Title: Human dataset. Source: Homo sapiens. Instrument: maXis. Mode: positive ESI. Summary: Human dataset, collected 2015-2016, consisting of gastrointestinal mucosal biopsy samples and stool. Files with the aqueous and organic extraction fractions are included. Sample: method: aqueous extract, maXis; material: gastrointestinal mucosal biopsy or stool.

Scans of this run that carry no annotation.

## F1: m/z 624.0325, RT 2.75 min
strong (>30%): 622.029
medium (5-30%): 540.004
weak (<5%): 558.015 477.987

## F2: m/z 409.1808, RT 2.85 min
strong (>30%): 409.182
medium (5-30%): 395.211 359.244 311.163 304.176 300.822 254.926 248.922 233.177 233.074 216.134 209.094 193.031 181.071 176.999 174.036 173.939 145.021 141.067 136.067 129.100 122.989

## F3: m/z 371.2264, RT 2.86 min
strong (>30%): 177.111 133.084
medium (5-30%): 366.751 355.952 317.981 291.019 280.985 279.953 248.878 234.924 234.121 229.935 202.128 201.120 158.103 157.085 145.014 136.073 136.060 127.049 115.089 100.070

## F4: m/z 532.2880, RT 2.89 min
strong (>30%): 532.289 175.117 157.134
medium (5-30%): 480.684 432.749 358.184 342.209 312.082 304.089 287.144 280.888 229.126 213.088 211.174 181.106 176.126 173.122 163.126 146.061 141.102 125.110 112.089

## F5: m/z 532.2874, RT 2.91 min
strong (>30%): 532.289 158.091
medium (5-30%): 471.291 460.194 359.239 357.209 343.228 342.216 329.142 290.047 287.142 252.008 250.122 230.135 229.128 185.129 176.121 175.117 173.123 159.094 136.073 110.072

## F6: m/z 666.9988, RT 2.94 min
strong (>30%): 622.029
medium (5-30%): 623.030 622.122 602.017 575.167 540.007 539.958 531.018 477.993 475.990 456.993 455.974 449.212 394.982 390.750 256.127 231.065 207.986 185.170 152.057 148.036 136.058

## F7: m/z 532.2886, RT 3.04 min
strong (>30%): 532.288
medium (5-30%): 473.252 342.212 317.219 299.206 287.140 259.144 246.156 229.127 204.138 185.130 185.099 176.121 175.118 158.091 157.131 146.064 129.105 114.065 112.087 104.053
weak (<5%): 288.143

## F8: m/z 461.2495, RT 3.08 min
strong (>30%): 350.217 251.146 237.134 220.105 209.139 191.102 166.057 110.069
medium (5-30%): 347.659 303.176 258.144 238.135 225.021 209.103 199.106 180.111 159.079 152.056 136.075 131.084 129.106 78.887

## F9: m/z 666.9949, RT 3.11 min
strong (>30%): 622.025 540.004
medium (5-30%): 665.345 623.032 603.012 602.022 597.791 552.321 512.192 489.062 477.984 403.728 393.959 388.188 387.159 353.963 261.175 241.091 226.088 169.103 152.055 129.105

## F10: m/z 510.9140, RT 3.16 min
strong (>30%): 489.285 488.280 417.238 365.186 337.197 337.158 304.161 269.120 266.124 248.115 209.104 201.085 181.106 175.117 158.090 136.074 110.070
medium (5-30%): 367.178 306.151 287.131 215.137 173.088

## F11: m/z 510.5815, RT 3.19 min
strong (>30%): 488.289 136.076 110.070
medium (5-30%): 408.225 395.164 387.183 365.159 329.143 304.159 287.132 272.124 266.120 258.105 248.117 227.106 209.103 201.084 181.104 176.125 175.115 158.089 129.065

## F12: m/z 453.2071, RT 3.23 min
strong (>30%): 453.207
medium (5-30%): 397.193 374.217 370.122 332.114 287.173 266.042 251.148 247.726 226.163 212.143 187.146 177.100 155.080 153.058 152.057 141.101 136.077 129.102 127.085 110.035 77.991

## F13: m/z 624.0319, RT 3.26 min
strong (>30%): 622.029
medium (5-30%): 540.005
weak (<5%): 558.014 477.988

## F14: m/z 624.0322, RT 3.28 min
strong (>30%): 622.029
medium (5-30%): 540.005
weak (<5%): 477.988

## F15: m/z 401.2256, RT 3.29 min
strong (>30%): 159.090 129.101 115.959
medium (5-30%): 397.961 393.970 373.963 351.965 329.951 274.936 269.934 248.979 247.933 227.923 225.166 186.123 170.061 141.099 133.969 130.064 129.064 116.970 110.073

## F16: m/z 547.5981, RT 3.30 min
strong (>30%): 227.102 199.106 129.100
medium (5-30%): 500.594 475.998 454.267 384.210 377.173 360.846 355.191 341.978 337.140 325.152 324.196 254.158 228.103 201.109 200.173 186.087 183.149 137.078 136.071

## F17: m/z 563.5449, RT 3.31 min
strong (>30%): 544.303 450.173 427.158 341.179 326.170 275.171 268.129 258.143 254.149 250.116 240.134 227.099 226.115 208.107 201.122 173.128 173.077 167.082 155.079 147.114 141.104 129.103

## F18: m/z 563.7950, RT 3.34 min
strong (>30%): 526.232 268.128 250.116 240.133 227.102 201.071 199.108 169.096 167.078 155.081 141.100 129.102
medium (5-30%): 468.190 385.151 323.171 312.151 258.143 197.127 181.096 173.074 171.110 127.087

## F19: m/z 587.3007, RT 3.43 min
strong (>30%): 307.001 129.101
medium (5-30%): 443.243 365.187 284.095 269.114 266.123 248.113 230.111 217.100 216.098 209.098 186.124 182.080 171.077 160.092 159.092 156.009 152.051 141.101 136.076 129.066

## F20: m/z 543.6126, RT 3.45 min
strong (>30%): 284.121 226.154 213.086 173.054 129.102
medium (5-30%): 497.226 487.753 471.324 355.201 325.223 303.110 296.121 286.138 285.128 246.183 240.133 190.073 183.111 181.093 171.072 127.048 116.070

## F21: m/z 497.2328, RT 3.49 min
strong (>30%): 497.233
medium (5-30%): 495.239 477.743 418.869 360.984 277.176 270.081 250.118 228.846 226.116 224.102 215.146 197.190 196.116 194.980 183.153 182.083 172.109 148.075 129.103 110.070 51.927

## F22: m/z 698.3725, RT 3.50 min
strong (>30%): 356.141 352.197 290.160 251.149 223.155 173.092
medium (5-30%): 698.370 689.301 622.019 548.269 547.780 457.191 452.729 345.174 285.017 252.151 240.137 227.099 224.153 181.119 145.096 110.070

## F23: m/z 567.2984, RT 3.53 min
strong (>30%): 285.019 156.011
medium (5-30%): 287.016 286.020 157.014 130.016 108.044
weak (<5%): 129.101

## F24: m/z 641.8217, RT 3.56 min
strong (>30%): 602.023 325.190 316.203 315.202 256.166 227.101 226.117 216.133 199.106 198.121 155.080 129.102
medium (5-30%): 611.350 593.336 370.167 352.160 297.191 285.024 269.123 230.148 224.099 127.088

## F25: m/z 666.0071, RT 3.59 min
strong (>30%): 622.029
medium (5-30%): 628.812 624.954 623.031 602.302 543.286 493.777 400.090 354.186 345.177 318.123 312.180 282.179 254.152 230.151 200.138 199.107 191.089 173.094 140.022 129.100 108.044

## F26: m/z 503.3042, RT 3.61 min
strong (>30%): 467.183 209.136 133.084 110.071
medium (5-30%): 489.810 413.177 396.221 302.149 238.121 235.059 212.107 203.137 203.081 191.034 186.088 177.111 175.094 165.053 155.118 152.056 120.080 102.053

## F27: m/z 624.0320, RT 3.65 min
strong (>30%): 622.029
medium (5-30%): 540.005
weak (<5%): 477.988

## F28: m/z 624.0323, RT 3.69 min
strong (>30%): 622.029
medium (5-30%): 540.004
weak (<5%): 477.987

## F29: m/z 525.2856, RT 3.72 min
strong (>30%): 525.286
medium (5-30%): 136.075 129.101
weak (<5%): 436.653 347.070 324.171 294.177 265.117 260.116 258.145 257.154 249.127 241.115 237.123 203.161 187.108 181.096 148.046 127.087 120.080 116.075 96.034

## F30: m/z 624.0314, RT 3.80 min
strong (>30%): 622.029
medium (5-30%): 540.004
weak (<5%): 477.987

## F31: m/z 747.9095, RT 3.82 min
strong (>30%): 350.217 237.134 220.106 166.061
medium (5-30%): 596.315 484.242 451.264 380.191 352.195 272.160 251.150 238.138 227.106 223.151 209.138 203.140 199.109 173.090 171.111 132.102 129.100 110.071

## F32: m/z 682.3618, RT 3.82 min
strong (>30%): 622.026 280.138 156.076 110.070
medium (5-30%): 506.772 423.231 393.220 350.176 324.148 298.135 281.139 262.128 255.145 230.145 223.152 212.136 209.102 181.131 169.095 159.089 129.101 127.085

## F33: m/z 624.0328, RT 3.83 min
strong (>30%): 622.029
medium (5-30%): 540.005
weak (<5%): 477.989

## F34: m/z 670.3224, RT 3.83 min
strong (>30%): 622.029 601.313 509.748 490.209 378.198 351.164 323.157 308.173 268.129 258.136 240.133 230.149 227.103 212.100 209.106 173.074 171.078 129.101 110.074
medium (5-30%): 540.010 519.257 378.707

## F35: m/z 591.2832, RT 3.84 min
strong (>30%): 308.170 238.118 212.102 110.070
medium (5-30%): 468.188 467.187 433.192 414.235 407.237 397.209 370.676 351.199 283.139 237.134 213.107 209.139 209.104 203.138 167.077 132.100 129.101 104.052

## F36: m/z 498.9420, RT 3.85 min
strong (>30%): 237.133 166.061 129.101
medium (5-30%): 451.265 356.144 350.218 290.162 251.149 240.134 238.136 227.102 223.154 220.107 209.139 203.138 201.123 199.106 164.116 145.098 132.101 110.071 102.052

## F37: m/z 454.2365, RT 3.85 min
strong (>30%): 280.140 169.097 156.076 141.100 120.080 110.071
medium (5-30%): 423.232 394.226 393.223 365.227 326.181 281.143 270.143 268.164 262.129 255.143 251.148 223.155 212.120 209.097 178.132 102.053

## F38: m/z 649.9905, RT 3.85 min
strong (>30%): 485.174 456.715 452.212 357.141 356.137 355.161 306.141 269.066 226.112 219.150 209.090 195.109 181.096 171.112 156.074 129.101 120.078 110.071
medium (5-30%): 566.293 558.286 470.241 467.166

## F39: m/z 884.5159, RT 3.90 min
strong (>30%): 884.526 795.468 779.450 682.384 497.306 484.253 426.267 413.216 398.236 328.205 327.201 299.169 228.136 129.101
medium (5-30%): 796.464 683.390 665.355 583.321 580.308 568.346 469.273 257.123

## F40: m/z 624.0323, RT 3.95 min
strong (>30%): 622.029
medium (5-30%): 540.004 477.987

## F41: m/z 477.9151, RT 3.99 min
strong (>30%): 280.138 227.112 129.101 120.079 110.072
medium (5-30%): 447.227 419.237 403.126 397.215 395.187 365.221 341.226 336.166 297.148 281.146 262.127 223.156 209.099 176.117 169.096 143.117 103.073

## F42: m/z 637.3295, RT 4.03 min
strong (>30%): 316.177 271.109 270.102 213.159 185.164 175.090 173.127 147.074 136.075 130.049 129.104 110.072
medium (5-30%): 440.247 302.151 274.151 240.132 209.100 185.092 177.112 169.135 159.076 111.073

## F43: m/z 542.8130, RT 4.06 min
strong (>30%): 340.183 330.201 241.118 213.123 171.111 129.101
medium (5-30%): 510.258 468.278 427.212 420.724 341.184 331.213 312.198 255.144 243.133 233.151 183.148 181.093 172.109 157.092 136.076 116.075

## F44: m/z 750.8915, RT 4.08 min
strong (>30%): 601.311 547.284 492.279 393.214 378.700 378.198 323.171 312.153 268.129 265.116 227.102 173.127 169.131 129.102
medium (5-30%): 658.343 646.346 318.140 250.114 237.121 192.102 155.081 136.075

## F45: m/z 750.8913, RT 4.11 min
strong (>30%): 740.389 658.336 492.277 393.212 378.199 323.171 268.129 227.099 155.080 129.102
medium (5-30%): 589.328 493.278 474.272 370.697 272.163 258.144 250.117 240.131 201.066 197.129 173.127 169.133

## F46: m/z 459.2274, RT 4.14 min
strong (>30%): 237.122 235.118 136.075 120.080 110.071
medium (5-30%): 441.197 400.160 283.143 257.139 246.180 225.099 207.123 198.087 195.085 192.101 174.090 166.060 162.102 147.111 130.085 129.101 119.049

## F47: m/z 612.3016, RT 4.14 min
strong (>30%): 237.123 110.071
medium (5-30%): 600.277 363.701 310.209 284.159 266.121 265.117 238.126 236.123 235.116 211.144 207.123 183.150 182.124 166.060 162.100 147.112 136.075 130.085 120.080 111.073

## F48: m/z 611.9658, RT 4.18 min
strong (>30%): 265.117 237.122 229.116 228.167 211.141 183.147 173.126 136.075 110.071
medium (5-30%): 496.328 379.232 310.213 284.158 278.112 250.110 246.143 235.115 207.119 202.123 201.126 102.053 101.072

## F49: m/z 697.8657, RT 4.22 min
strong (>30%): 310.212 215.138 211.142 197.127 187.144 169.132 129.100 120.081
medium (5-30%): 573.280 390.153 369.186 338.144 328.219 298.174 289.180 283.219 267.157 245.078 221.129 218.150 199.109 155.084

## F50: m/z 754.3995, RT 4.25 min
strong (>30%): 658.339 601.319 547.287 493.287 492.283 474.273 393.213 378.202 323.175 230.150 201.123 155.083 136.074 129.102
medium (5-30%): 729.931 466.234 419.193 339.202 265.122 258.148 250.119 169.098

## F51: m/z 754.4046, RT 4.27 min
strong (>30%): 660.382 658.349 493.284 492.288 393.217 378.203 237.127 230.154 167.082 155.081 136.076 129.104
medium (5-30%): 689.410 601.322 547.288 535.323 486.268 474.274 424.293 378.707 323.180 286.141

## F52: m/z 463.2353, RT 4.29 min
strong (>30%): 237.126 235.121 136.077 120.082 110.072
medium (5-30%): 400.166 285.138 283.145 264.109 257.142 238.127 207.127 198.090 192.103 174.092 166.063 162.105 147.114 137.079 130.086 129.104 116.072

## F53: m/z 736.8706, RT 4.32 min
strong (>30%): 315.129 245.078 244.092 214.117 203.139 187.070 186.124 170.058 159.090 132.102 129.101 102.054
medium (5-30%): 736.865 585.309 471.270 458.191 344.146 217.081 204.138 201.086 157.135 115.049

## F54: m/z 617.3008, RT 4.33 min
strong (>30%): 558.016 540.003 477.989 415.971 237.122 136.073 129.100
medium (5-30%): 497.223 489.717 455.981 393.968 331.954 265.117 238.123 235.119 228.099 166.059 161.090 130.086 120.079 116.069 110.070

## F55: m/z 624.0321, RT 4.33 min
strong (>30%): 622.029
medium (5-30%): 540.005

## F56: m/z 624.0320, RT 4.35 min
strong (>30%): 622.029
medium (5-30%): 540.005 477.988
weak (<5%): 558.014

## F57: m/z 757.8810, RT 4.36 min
strong (>30%): 757.881 204.132 129.102 120.082
medium (5-30%): 749.381 701.317 664.344 659.368 644.022 608.284 602.014 492.288 478.193 463.950 317.214 276.131 235.108 226.123 214.114 203.107 187.105 110.069

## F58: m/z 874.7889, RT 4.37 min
strong (>30%): 757.417 429.744 419.190 296.198 197.127 169.132
medium (5-30%): 856.445 812.388 759.403 755.390 658.340 642.327 446.274 378.197 323.170 318.138 297.202 227.099 173.124 155.081 147.114 120.080

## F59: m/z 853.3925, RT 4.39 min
strong (>30%): 536.164 465.127 431.140 408.103 402.243 305.098 292.077 256.129 238.116 104.052
medium (5-30%): 769.895 769.386 768.886 588.306 485.233 466.132 357.176 339.166 306.099 258.090 235.054 230.113

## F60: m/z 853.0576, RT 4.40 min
strong (>30%): 769.391 768.893 536.161 465.127 431.138 408.106 357.177 339.164 305.100 292.076 258.088 238.118 104.052
medium (5-30%): 467.225 467.125 466.129 402.242 256.128 235.056 185.089 175.117 157.096

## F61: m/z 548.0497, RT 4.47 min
strong (>30%): 298.137 223.155 209.102 181.106 173.128 169.097 147.111 141.101 120.080 110.071
medium (5-30%): 533.291 467.278 466.271 393.223 365.228 280.140 268.163 262.138 251.152 237.130 201.120 170.100

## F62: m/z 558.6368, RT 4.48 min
strong (>30%): 423.233 393.222 255.143 173.126 169.096 156.076 110.071
medium (5-30%): 424.236 365.231 322.186 298.138 286.176 280.141 270.141 223.155 215.137 209.102 187.142 181.107 141.101 138.091 120.080

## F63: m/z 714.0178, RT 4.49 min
strong (>30%): 471.330 284.124 277.118 249.124 213.085 207.113 204.099 129.100 120.079
medium (5-30%): 642.392 578.808 578.311 407.150 250.124 227.154 226.155 217.094 214.119 201.087 171.075 169.092 102.056
